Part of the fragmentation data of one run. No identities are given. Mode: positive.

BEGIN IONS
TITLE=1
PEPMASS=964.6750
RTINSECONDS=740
964.6837 100
923.7716 9
918.3053 11
878.6892 12
876.6786 10
841.6779 11
739.8057 11
739.1833 9
678.6339 9
658.4467 10
624.8185 9
422.8682 9
419.7774 9
402.8217 9
394.8526 9
352.8921 9
341.2131 12
321.2391 10
294.9229 9
243.9325 10
236.9213 10
227.9463 10
226.9392 14
219.9142 10
218.9207 9
158.9558 9
144.0634 9
132.8687 10
END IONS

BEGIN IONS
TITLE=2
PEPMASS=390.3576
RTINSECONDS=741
390.3559 100
388.3228 8
378.1771 7
377.3674 10
338.3531 7
336.3009 6
291.1548 7
276.1791 5
268.2786 6
243.1095 7
238.0960 6
219.1681 8
214.0451 6
149.1188 6
140.0711 6
END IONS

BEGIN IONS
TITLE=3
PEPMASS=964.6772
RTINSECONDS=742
964.6698 100
961.5269 7
896.7394 9
893.5210 9
891.1815 8
875.0706 8
873.7758 10
828.7250 7
777.4738 8
739.5242 8
733.7606 8
711.6533 8
694.8074 10
692.8224 11
603.4971 8
591.4933 9
567.3420 8
537.3066 7
371.0968 7
362.9270 8
353.1874 9
352.8834 13
312.9216 8
252.8720 10
226.9471 24
216.9072 13
200.9591 8
92.9831 8
END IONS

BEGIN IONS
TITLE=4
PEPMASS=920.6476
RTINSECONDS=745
920.6467 100
918.5199 8
917.5692 13
917.5198 10
900.5485 8
847.9485 7
837.6409 8
819.8397 8
787.7965 8
641.4846 8
640.2452 7
639.2621 12
625.3638 10
623.2564 9
591.5004 8
551.5162 8
535.3293 8
530.2347 8
496.2648 7
478.7583 8
433.9592 9
379.8987 9
378.3319 10
362.9033 10
346.8686 7
319.2135 9
301.2074 9
226.9441 8
END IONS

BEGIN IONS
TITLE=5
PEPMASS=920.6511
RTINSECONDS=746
920.6550 100
918.5118 5
917.5461 12
916.6450 7
906.8339 7
856.7573 5
812.7148 6
766.8278 5
678.7427 6
656.3035 5
641.4745 6
639.4961 6
621.2545 6
617.4823 6
617.1016 5
594.2821 6
591.4649 5
430.8759 9
416.8710 6
375.2105 5
368.3797 6
362.1189 7
319.2145 9
243.9339 6
242.9202 5
226.9436 9
158.9612 6
132.9858 5
END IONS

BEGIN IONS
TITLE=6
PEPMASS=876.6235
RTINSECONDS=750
876.6283 93
874.5552 20
873.6625 5
873.5546 68
872.5455 68
871.5505 6
667.9388 5
596.2599 13
595.2670 42
594.6606 5
594.2613 100
593.2546 90
592.2451 20
591.5150 4
535.2403 19
534.2451 47
533.2348 28
532.2531 6
517.1905 4
470.8265 4
460.2140 7
430.8989 6
420.8546 7
277.1855 5
242.9190 5
238.1912 4
226.9423 15
216.9134 11
END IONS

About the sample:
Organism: Pseudomonas aeruginosa
Instrument: maXis
Preparation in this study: Ethyl acetate extraction of cultures; LC-MS on a maXis qTOF instrument.
Sample: extract: ethyl acetate; strain: CF isolate 4448C; treatment: monoculture
Study: Extractions of P. aeruginosa CF and S. aureus JE2 interactions
Repository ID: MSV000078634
